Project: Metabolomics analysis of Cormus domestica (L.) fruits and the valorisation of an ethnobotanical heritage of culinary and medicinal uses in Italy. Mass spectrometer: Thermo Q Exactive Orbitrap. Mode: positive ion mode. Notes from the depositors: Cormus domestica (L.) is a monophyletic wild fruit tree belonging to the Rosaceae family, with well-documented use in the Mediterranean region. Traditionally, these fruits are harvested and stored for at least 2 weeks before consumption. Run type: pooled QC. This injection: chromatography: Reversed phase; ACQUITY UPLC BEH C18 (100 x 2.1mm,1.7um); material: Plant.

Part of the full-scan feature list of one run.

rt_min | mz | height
8.77 | 499.163 | 3.0e6
8.77 | 867.371 | 2.6e6
8.77 | 846.442 | 2.2e6
8.77 | 488.300 | 2.0e6
8.77 | 523.130 | 1.4e6
8.77 | 505.180 | 1.3e6
8.77 | 299.149 | 1.0e6
8.78 | 460.269 | 8.4e6
8.78 | 476.264 | 5.1e6
8.78 | 119.085 | 4.7e6
8.78 | 243.096 | 2.9e6
8.78 | 444.238 | 2.7e6
8.78 | 462.248 | 2.6e6
8.78 | 281.138 | 2.5e6
8.78 | 446.253 | 3.9e6
8.79 | 346.310 | 8.8e6
8.79 | 181.038 | 3.4e6
8.81 | 162.991 | 1.3e6
8.81 | 614.441 | 1.1e6
8.84 | 348.326 | 5.6e6
8.84 | 207.135 | 1.6e6
8.84 | 419.240 | 1.4e6
8.85 | 102.128 | 5.7e6
8.85 | 318.279 | 2.2e6
8.85 | 249.146 | 1.1e6
8.85 | 263.198 | 1.2e6
8.86 | 223.166 | 2.2e6
8.86 | 295.226 | 1.3e6
8.86 | 321.167 | 1.1e6
8.86 | 84.960 | 8.8e6
8.86 | 140.952 | 7.9e6
8.86 | 173.985 | 3.9e6
8.86 | 323.219 | 3.8e6
8.86 | 162.991 | 1.3e6
8.87 | 252.229 | 7.6e6
8.87 | 118.979 | 5.6e6
8.87 | 132.958 | 4.3e6
8.87 | 141.958 | 2.5e6
8.87 | 101.008 | 2.0e6
8.87 | 527.334 | 1.7e6
8.87 | 212.237 | 1.4e6
8.87 | 186.221 | 1.4e6
8.87 | 333.203 | 1.1e6
8.87 | 296.219 | 2.6e6
8.87 | 228.196 | 1.5e6
8.87 | 231.246 | 1.5e6
8.88 | 338.260 | 1.8e6
8.88 | 301.285 | 1.5e6
8.89 | 335.219 | 1.9e6
8.89 | 186.185 | 1.5e6
8.89 | 177.981 | 1.5e6
8.89 | 267.156 | 1.3e6
8.91 | 361.198 | 1.3e6
8.91 | 241.177 | 1.3e6
8.92 | 279.193 | 9.6e6
8.92 | 271.226 | 3.0e6
8.92 | 237.146 | 1.4e6
8.92 | 247.167 | 1.2e6
8.93 | 257.211 | 1.6e6
8.93 | 162.991 | 1.3e6
8.94 | 254.248 | 5.4e6
8.94 | 265.177 | 2.1e6
8.95 | 198.185 | 1.1e6
8.95 | 347.125 | 1.0e6
8.96 | 249.182 | 6.8e6
8.96 | 299.162 | 6.7e6
8.96 | 294.206 | 2.3e6
8.96 | 191.179 | 1.5e6
8.96 | 337.235 | 1.3e6
8.96 | 209.190 | 1.2e6
8.96 | 221.117 | 2.5e6
8.96 | 283.188 | 1.1e6
8.98 | 338.260 | 2.1e6
8.99 | 319.224 | 6.8e6
8.99 | 311.161 | 1.7e6
8.99 | 267.156 | 1.3e6
8.99 | 297.242 | 3.1e6
9.00 | 415.211 | 3.3e6
9.00 | 149.096 | 2.6e6
9.00 | 453.167 | 1.8e6
9.00 | 162.991 | 1.3e6
9.00 | 289.179 | 1.2e6
9.00 | 359.240 | 5.9e6
9.00 | 354.285 | 3.9e6
9.01 | 230.248 | 6.4e6
9.01 | 173.985 | 3.5e6
9.02 | 346.310 | 8.4e6
9.02 | 409.256 | 1.1e6
9.02 | 227.164 | 2.1e6
9.02 | 295.227 | 1.5e6
9.02 | 195.138 | 1.2e6
9.03 | 335.219 | 8.5e6
9.03 | 90.976 | 4.6e6
9.03 | 259.167 | 1.6e6
9.04 | 191.179 | 1.5e6
9.04 | 249.182 | 7.6e6
9.04 | 318.279 | 4.7e6
9.04 | 325.198 | 2.0e6
9.04 | 162.991 | 1.3e6
9.04 | 135.117 | 1.1e6
